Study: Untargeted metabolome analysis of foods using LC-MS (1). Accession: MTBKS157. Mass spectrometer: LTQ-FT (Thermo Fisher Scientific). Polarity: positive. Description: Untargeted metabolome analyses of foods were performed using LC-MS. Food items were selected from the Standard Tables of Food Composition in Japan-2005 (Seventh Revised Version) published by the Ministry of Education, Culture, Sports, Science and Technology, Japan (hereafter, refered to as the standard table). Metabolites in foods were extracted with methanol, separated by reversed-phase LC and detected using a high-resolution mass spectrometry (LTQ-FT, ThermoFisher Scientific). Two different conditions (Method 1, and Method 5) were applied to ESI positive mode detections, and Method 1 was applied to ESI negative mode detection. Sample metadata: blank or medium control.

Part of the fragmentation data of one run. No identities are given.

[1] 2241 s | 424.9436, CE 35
STRONG [20-100%]: m/z 207.220	215.142	273.298	314.244	331.253	359.387	365.099	381.281	388.404	415.914	420.456
MEDIUM [5-20%]: m/z 158.879	217.089	260.215	384.060	406.177

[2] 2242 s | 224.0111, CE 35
STRONG [20-100%]: m/z 182.944	207.015
MEDIUM [5-20%]: m/z 177.996
WEAK [0-5%]: m/z 196.087	200.852	208.080

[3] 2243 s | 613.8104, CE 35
STRONG [20-100%]: m/z 259.058	288.125	587.176	595.632

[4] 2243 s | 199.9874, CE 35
STRONG [20-100%]: m/z 158.876
WEAK [0-5%]: m/z 182.117

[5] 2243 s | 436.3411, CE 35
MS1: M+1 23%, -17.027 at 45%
STRONG [20-100%]: m/z 391.035
MEDIUM [5-20%]: m/z 131.039	250.896	285.118	294.061	389.280	391.910	394.852	419.298
WEAK [0-5%]: m/z 400.342	417.805	418.483

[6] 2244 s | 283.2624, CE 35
STRONG [20-100%]: m/z 247.156	265.251
MEDIUM [5-20%]: m/z 124.997	165.090	166.989	177.177	188.935	241.211	242.088
WEAK [0-5%]: m/z 109.129	121.149	122.983	135.065	148.981	168.818	213.059	226.750	239.277

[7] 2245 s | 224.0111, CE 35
STRONG [20-100%]: m/z 182.894	207.164
MEDIUM [5-20%]: m/z 193.001	200.823
WEAK [0-5%]: m/z 163.969	167.874	178.119	196.164	205.991

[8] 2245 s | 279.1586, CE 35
STRONG [20-100%]: m/z 204.798
MEDIUM [5-20%]: m/z 149.077
WEAK [0-5%]: m/z 249.130

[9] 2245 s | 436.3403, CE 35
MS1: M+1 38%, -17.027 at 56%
STRONG [20-100%]: m/z 391.159	418.045
WEAK [0-5%]: m/z 175.147	212.161	279.211	356.987

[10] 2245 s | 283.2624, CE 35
STRONG [20-100%]: m/z 149.015	235.147	247.307	265.267
MEDIUM [5-20%]: m/z 157.006	255.054

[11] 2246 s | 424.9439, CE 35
STRONG [20-100%]: m/z 145.181	224.978	310.779	321.956	325.158	357.291	376.848	380.336	388.253	388.960	397.364	403.898	407.159	416.133
MEDIUM [5-20%]: m/z 329.077	378.688	396.239	406.361

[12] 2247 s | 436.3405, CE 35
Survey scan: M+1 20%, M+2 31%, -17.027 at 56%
STRONG [20-100%]: m/z 391.081
MEDIUM [5-20%]: m/z 389.826	417.969	419.235
WEAK [0-5%]: m/z 372.750	395.062	416.326

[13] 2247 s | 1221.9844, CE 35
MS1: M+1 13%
STRONG [20-100%]: m/z 778.125	877.987	978.151	990.085	991.002	1090.116	1091.168
MEDIUM [5-20%]: m/z 434.189	890.224	891.152	979.128	1184.389
WEAK [0-5%]: m/z 566.360	645.769	666.002	758.226	879.104	1107.803

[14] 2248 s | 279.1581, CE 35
STRONG [20-100%]: m/z 149.075	155.113	175.145	219.276	221.269	233.208	248.745	251.139	251.997	261.102
MEDIUM [5-20%]: m/z 121.058	235.231	243.287

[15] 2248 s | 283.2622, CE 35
STRONG [20-100%]: m/z 265.156
MEDIUM [5-20%]: m/z 125.084	148.960	162.952	242.258
WEAK [0-5%]: m/z 87.046	95.063	99.030	165.067	170.918	201.021	216.264	223.858	224.949	229.150	237.057	254.935	263.996

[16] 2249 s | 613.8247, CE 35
STRONG [20-100%]: m/z 203.325	595.406

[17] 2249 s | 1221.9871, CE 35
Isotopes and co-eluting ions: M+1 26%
STRONG [20-100%]: m/z 878.118	978.038	990.180	1090.118	1091.334
MEDIUM [5-20%]: m/z 495.114	647.140	655.075	704.384	778.511	858.144	890.026	891.050
WEAK [0-5%]: m/z 651.942	758.343	766.241	970.017	1039.536

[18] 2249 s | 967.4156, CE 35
STRONG [20-100%]: m/z 772.143	905.186	921.146

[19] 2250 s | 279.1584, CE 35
STRONG [20-100%]: m/z 204.880
MEDIUM [5-20%]: m/z 149.013	166.986
WEAK [0-5%]: m/z 219.116	221.105	251.038	261.064

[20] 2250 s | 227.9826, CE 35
STRONG [20-100%]: m/z 186.873
MEDIUM [5-20%]: m/z 208.998	210.171
WEAK [0-5%]: m/z 204.769

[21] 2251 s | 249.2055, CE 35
STRONG [20-100%]: m/z 114.952	172.890
MEDIUM [5-20%]: m/z 116.922	174.904	192.941	202.804	231.126
WEAK [0-5%]: m/z 205.032	220.958	232.033

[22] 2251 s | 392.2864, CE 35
STRONG [20-100%]: m/z 149.014	149.933	279.911
MEDIUM [5-20%]: m/z 167.171	167.958	260.306	278.861	373.809
WEAK [0-5%]: m/z 113.021	143.190	324.032

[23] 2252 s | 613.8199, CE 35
STRONG [20-100%]: m/z 523.170	572.405	593.417	606.151

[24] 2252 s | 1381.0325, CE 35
STRONG [20-100%]: m/z 408.276	598.320	820.871	1271.830

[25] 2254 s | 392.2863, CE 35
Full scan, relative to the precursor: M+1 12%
STRONG [20-100%]: m/z 149.005	149.990	166.907	261.055	279.025	280.029	347.214	374.310
MEDIUM [5-20%]: m/z 113.094	167.815	236.115	259.809	261.792	316.182	328.857	346.302	362.796	372.179

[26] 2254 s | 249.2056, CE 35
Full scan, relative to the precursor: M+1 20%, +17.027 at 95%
STRONG [20-100%]: m/z 114.934	172.888
MEDIUM [5-20%]: m/z 116.977	231.134	237.829
WEAK [0-5%]: m/z 96.870	100.950	190.957	193.200	202.899

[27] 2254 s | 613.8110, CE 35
STRONG [20-100%]: m/z 423.255	492.376	528.209	550.732	560.154	574.727	595.135	604.546

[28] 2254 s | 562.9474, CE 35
STRONG [20-100%]: m/z 412.962	441.189	519.314	545.855

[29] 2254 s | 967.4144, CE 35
STRONG [20-100%]: m/z 605.806	795.163

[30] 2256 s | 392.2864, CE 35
STRONG [20-100%]: m/z 148.930	150.060	167.059	278.956	279.883
MEDIUM [5-20%]: m/z 167.997	261.836	288.055
WEAK [0-5%]: m/z 365.971	374.148

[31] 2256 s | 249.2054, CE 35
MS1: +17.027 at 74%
STRONG [20-100%]: m/z 173.034
MEDIUM [5-20%]: m/z 115.003	116.919	174.829	230.897
WEAK [0-5%]: m/z 133.090	177.108	202.967	205.146

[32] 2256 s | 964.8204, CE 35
STRONG [20-100%]: m/z 914.309	931.576

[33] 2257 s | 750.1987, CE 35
STRONG [20-100%]: m/z 475.909	696.780	707.715	709.999	732.815

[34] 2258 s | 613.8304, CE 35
STRONG [20-100%]: m/z 277.118	533.452	591.316	596.233	596.907

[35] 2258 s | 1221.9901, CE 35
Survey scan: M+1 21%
STRONG [20-100%]: m/z 546.321	777.834	779.200	878.118	889.932	990.245	1090.152	1091.220
MEDIUM [5-20%]: m/z 443.254	562.118	654.242	766.997	879.404	891.156	936.192	978.249	1141.423	1203.979

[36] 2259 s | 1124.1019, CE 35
STRONG [20-100%]: m/z 767.189	780.125	859.558	892.150	948.641	992.370	1086.665

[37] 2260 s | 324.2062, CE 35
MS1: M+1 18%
STRONG [20-100%]: m/z 268.172
WEAK [0-5%]: m/z 212.159

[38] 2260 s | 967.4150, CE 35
STRONG [20-100%]: m/z 365.273	954.193

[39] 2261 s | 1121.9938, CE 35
STRONG [20-100%]: m/z 299.950	646.052	778.183	878.117	890.213	970.110	990.104
MEDIUM [5-20%]: m/z 566.180

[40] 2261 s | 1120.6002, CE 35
STRONG [20-100%]: m/z 693.985

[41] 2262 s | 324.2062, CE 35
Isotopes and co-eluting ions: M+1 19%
STRONG [20-100%]: m/z 268.230
WEAK [0-5%]: m/z 212.045

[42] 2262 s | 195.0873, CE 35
STRONG [20-100%]: m/z 137.957
MEDIUM [5-20%]: m/z 153.956
WEAK [0-5%]: m/z 88.966	132.956	151.171	177.143

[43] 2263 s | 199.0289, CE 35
STRONG [20-100%]: m/z 157.933
MEDIUM [5-20%]: m/z 82.093	82.924	92.902	96.918	110.988	181.082
WEAK [0-5%]: m/z 81.112	94.932	109.859	114.029	121.067	122.160	129.102

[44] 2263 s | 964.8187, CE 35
STRONG [20-100%]: m/z 925.635
MEDIUM [5-20%]: m/z 260.371

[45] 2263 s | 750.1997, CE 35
STRONG [20-100%]: m/z 343.201	700.298	732.774

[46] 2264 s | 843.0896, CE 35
STRONG [20-100%]: m/z 759.780

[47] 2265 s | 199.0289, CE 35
STRONG [20-100%]: m/z 157.939
MEDIUM [5-20%]: m/z 111.053
WEAK [0-5%]: m/z 58.031	81.028	95.051	96.103	97.049	106.863	128.165

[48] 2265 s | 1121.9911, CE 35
STRONG [20-100%]: m/z 890.120	990.075	990.979
MEDIUM [5-20%]: m/z 561.115	646.427	666.223	778.047	878.147	878.931	1007.899	1113.633
WEAK [0-5%]: m/z 347.083	736.206	870.006	890.966	891.591	950.017	1103.639

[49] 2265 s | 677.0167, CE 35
STRONG [20-100%]: m/z 638.116	668.665
MEDIUM [5-20%]: m/z 337.526

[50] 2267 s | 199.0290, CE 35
STRONG [20-100%]: m/z 157.918	181.141
MEDIUM [5-20%]: m/z 82.922	85.990	92.946	95.033	97.035	99.858	106.928	111.105	121.132	139.033	163.070
WEAK [0-5%]: m/z 74.084	80.939	143.131	171.112	180.101

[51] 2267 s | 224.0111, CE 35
STRONG [20-100%]: m/z 182.889	207.194
MEDIUM [5-20%]: m/z 204.189

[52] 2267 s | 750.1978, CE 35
STRONG [20-100%]: m/z 654.270	668.956	703.730	714.089	729.292	731.609	732.322
MEDIUM [5-20%]: m/z 645.129

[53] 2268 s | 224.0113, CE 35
STRONG [20-100%]: m/z 182.909
MEDIUM [5-20%]: m/z 195.857	207.246
WEAK [0-5%]: m/z 173.787	175.216	180.052	184.046

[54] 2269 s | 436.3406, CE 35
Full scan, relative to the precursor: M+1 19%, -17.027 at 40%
STRONG [20-100%]: m/z 390.945
WEAK [0-5%]: m/z 378.450	409.053

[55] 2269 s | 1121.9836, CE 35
STRONG [20-100%]: m/z 878.133	890.097	990.074	991.264
MEDIUM [5-20%]: m/z 468.290	665.932	767.363	777.692	778.594	879.177	891.063
WEAK [0-5%]: m/z 611.872	745.942	770.233	775.958	779.244	920.097	1104.443

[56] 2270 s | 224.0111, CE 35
STRONG [20-100%]: m/z 182.922	207.131
MEDIUM [5-20%]: m/z 178.062	181.827
WEAK [0-5%]: m/z 137.991	164.993	166.896

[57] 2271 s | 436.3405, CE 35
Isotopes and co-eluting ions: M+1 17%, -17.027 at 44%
STRONG [20-100%]: m/z 391.181
MEDIUM [5-20%]: m/z 406.468	419.153	421.875	422.733
WEAK [0-5%]: m/z 180.946	332.369	355.057

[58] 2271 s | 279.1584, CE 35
STRONG [20-100%]: m/z 204.858
MEDIUM [5-20%]: m/z 149.044	167.067
WEAK [0-5%]: m/z 207.016	261.833

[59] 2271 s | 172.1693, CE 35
STRONG [20-100%]: m/z 129.936	130.870	154.011	155.039
MEDIUM [5-20%]: m/z 128.928
WEAK [0-5%]: m/z 88.922

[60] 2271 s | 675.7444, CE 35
STRONG [20-100%]: m/z 590.796	651.650	657.207	658.019	658.899
MEDIUM [5-20%]: m/z 313.355

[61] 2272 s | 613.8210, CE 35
STRONG [20-100%]: m/z 555.158	567.158	572.871	595.960	596.848
MEDIUM [5-20%]: m/z 576.006	591.239

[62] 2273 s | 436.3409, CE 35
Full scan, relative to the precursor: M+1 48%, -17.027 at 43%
STRONG [20-100%]: m/z 391.014
WEAK [0-5%]: m/z 394.918	419.142

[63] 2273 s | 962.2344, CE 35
STRONG [20-100%]: m/z 285.474

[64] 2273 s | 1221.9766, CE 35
STRONG [20-100%]: m/z 583.038	778.237	878.098	977.962	979.590	990.155	991.106	1090.093
MEDIUM [5-20%]: m/z 467.518	471.846	747.496	755.426	776.414	867.188	879.109	891.099	1091.328

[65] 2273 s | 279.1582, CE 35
STRONG [20-100%]: m/z 166.967	204.805
MEDIUM [5-20%]: m/z 148.955	261.198
WEAK [0-5%]: m/z 200.914	230.180	237.743	242.879

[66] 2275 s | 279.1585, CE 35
STRONG [20-100%]: m/z 204.920
MEDIUM [5-20%]: m/z 148.921	166.992	261.277
WEAK [0-5%]: m/z 233.037	269.790

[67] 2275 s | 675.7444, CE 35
STRONG [20-100%]: m/z 638.383

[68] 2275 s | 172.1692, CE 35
STRONG [20-100%]: m/z 130.947	154.020
MEDIUM [5-20%]: m/z 71.054	136.097
WEAK [0-5%]: m/z 74.911	75.955	90.077	112.874	125.934

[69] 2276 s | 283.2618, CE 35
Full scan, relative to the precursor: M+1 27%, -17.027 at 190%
STRONG [20-100%]: m/z 241.881	265.320
MEDIUM [5-20%]: m/z 104.996	109.059	111.064	121.062	133.086	135.057	139.002	149.065	164.989	213.069	239.188	241.220
WEAK [0-5%]: m/z 113.839	222.991	237.292	242.920

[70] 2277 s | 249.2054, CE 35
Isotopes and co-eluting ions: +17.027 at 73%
STRONG [20-100%]: m/z 173.026
MEDIUM [5-20%]: m/z 100.918	117.036	175.028	191.133	203.055	231.107
WEAK [0-5%]: m/z 96.980	193.166	208.066	221.050

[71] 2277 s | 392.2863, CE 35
STRONG [20-100%]: m/z 149.042	280.141
MEDIUM [5-20%]: m/z 150.081	166.877	260.224	260.969	261.750	329.190	350.818	373.780	375.279
WEAK [0-5%]: m/z 168.146	310.906	348.980	363.043	383.891

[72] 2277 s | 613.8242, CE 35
STRONG [20-100%]: m/z 559.319	568.251	575.875	578.224	592.325	595.868	597.103
MEDIUM [5-20%]: m/z 527.392

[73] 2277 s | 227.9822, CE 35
STRONG [20-100%]: m/z 186.894
MEDIUM [5-20%]: m/z 209.160	210.122
WEAK [0-5%]: m/z 192.152	211.043

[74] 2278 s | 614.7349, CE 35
STRONG [20-100%]: m/z 570.769	589.641	597.409	614.740
